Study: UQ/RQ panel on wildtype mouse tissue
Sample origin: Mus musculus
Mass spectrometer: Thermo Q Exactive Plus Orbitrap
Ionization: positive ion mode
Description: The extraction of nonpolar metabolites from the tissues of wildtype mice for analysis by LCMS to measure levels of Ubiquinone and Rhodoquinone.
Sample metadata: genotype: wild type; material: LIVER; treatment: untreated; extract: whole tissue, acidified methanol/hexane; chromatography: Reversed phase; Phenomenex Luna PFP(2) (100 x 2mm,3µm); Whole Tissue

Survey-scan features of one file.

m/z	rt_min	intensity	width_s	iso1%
867.977	9.73	1.0e5	3	75
898.489	9.73	9.9e4	3	-
847.973	9.73	9.7e4	2	-
836.034	9.73	8.6e4	1	-
899.950	9.73	8.3e4	1	-
926.943	9.73	7.7e4	2	-
858.973	9.73	7.2e4	2	-
743.447	9.73	6.2e4	2	-
837.472	9.73	6.2e4	2	83
986.399	9.73	6.2e4	1	-
718.539	9.73	6.1e4	10	-
802.495	9.73	5.3e5	4	39
865.468	9.73	3.4e5	3	79
867.450	9.73	3.3e5	3	58
854.442	9.73	1.8e5	2	58
902.482	9.73	1.5e5	2	-
796.576	9.73	1.2e5	5	-
981.382	9.73	1.1e5	1	-
834.459	9.73	1.1e5	2	75
788.625	9.73	1.0e5	2	-
943.451	9.73	9.5e4	1	-
841.959	9.73	9.4e4	3	125
927.921	9.73	8.9e4	2	88
933.426	9.73	8.0e4	3	-
967.378	9.73	8.0e4	1	-
901.944	9.73	7.3e4	2	82
938.418	9.73	6.9e4	1	-
914.940	9.73	6.7e4	1	132
931.931	9.73	6.4e4	1	-
623.503	9.73	2.0e6	10	47
792.982	9.73	1.1e6	3	91
814.508	9.73	4.1e5	4	64
848.455	9.73	3.0e5	3	-
861.453	9.73	2.9e5	3	66
715.511	9.73	2.5e5	7	-
776.007	9.73	1.9e5	2	58
745.558	9.73	1.8e5	8	-
844.494	9.73	1.7e5	1	-
794.463	9.73	1.6e5	2	-
951.395	9.73	1.5e5	1	70
825.447	9.73	1.5e5	2	-
816.018	9.73	1.5e5	4	-
841.442	9.73	1.3e5	3	-
855.983	9.73	1.3e5	3	-
765.817	9.73	1.1e5	9	-
930.438	9.73	1.0e5	1	71
881.474	9.73	1.0e5	3	-
835.443	9.73	1.0e5	1	-
944.476	9.73	9.9e4	2	-
898.480	9.73	9.7e4	1	-
894.462	9.73	9.7e4	1	-
765.236	9.73	9.3e4	2	-
883.969	9.73	8.3e4	1	-
870.967	9.73	7.9e4	1	-
912.954	9.73	7.2e4	2	-
986.416	9.73	7.1e4	2	-
932.946	9.73	7.0e4	1	-
799.027	9.73	6.9e4	4	-
885.957	9.73	6.8e4	1	-
890.956	9.73	6.8e4	1	-
718.534	9.73	6.8e4	2	-
944.926	9.73	6.7e4	1	-
987.383	9.73	6.7e4	2	-
925.946	9.73	6.2e4	1	-
817.166	9.73	6.2e4	2	-
907.941	9.73	6.1e4	1	-
859.436	9.74	5.7e5	4	-
802.006	9.74	4.1e5	4	59
852.962	9.74	2.1e5	3	150
878.470	9.74	2.0e5	3	77
900.468	9.74	1.6e5	3	-
860.961	9.74	1.5e5	4	-
864.972	9.74	1.5e5	3	-
801.511	9.74	1.4e5	5	-
794.994	9.74	1.4e5	3	53
791.014	9.74	1.3e5	4	-
905.464	9.74	1.3e5	2	-
790.011	9.74	1.1e5	3	-
925.469	9.74	1.1e5	2	-
844.985	9.74	1.0e5	2	80
789.006	9.74	1.0e5	5	-
874.955	9.74	9.4e4	1	-
780.982	9.74	9.2e4	3	-
979.379	9.74	8.9e4	2	-
921.926	9.74	8.3e4	2	-
891.960	9.74	8.0e4	2	148
940.433	9.74	7.8e4	1	-
884.966	9.74	7.6e4	2	-
846.975	9.74	6.9e4	2	-
920.938	9.74	6.6e4	2	-
965.381	9.74	6.5e4	1	-
800.024	9.74	6.4e4	4	-
983.383	9.74	6.4e4	2	-
916.947	9.74	6.4e4	3	169
847.449	9.74	2.0e5	4	55
864.452	9.74	2.0e5	6	-
884.465	9.74	2.0e5	1	-
764.748	9.74	1.9e5	5	49
877.471	9.74	1.6e5	4	73
863.968	9.74	1.5e5	2	-
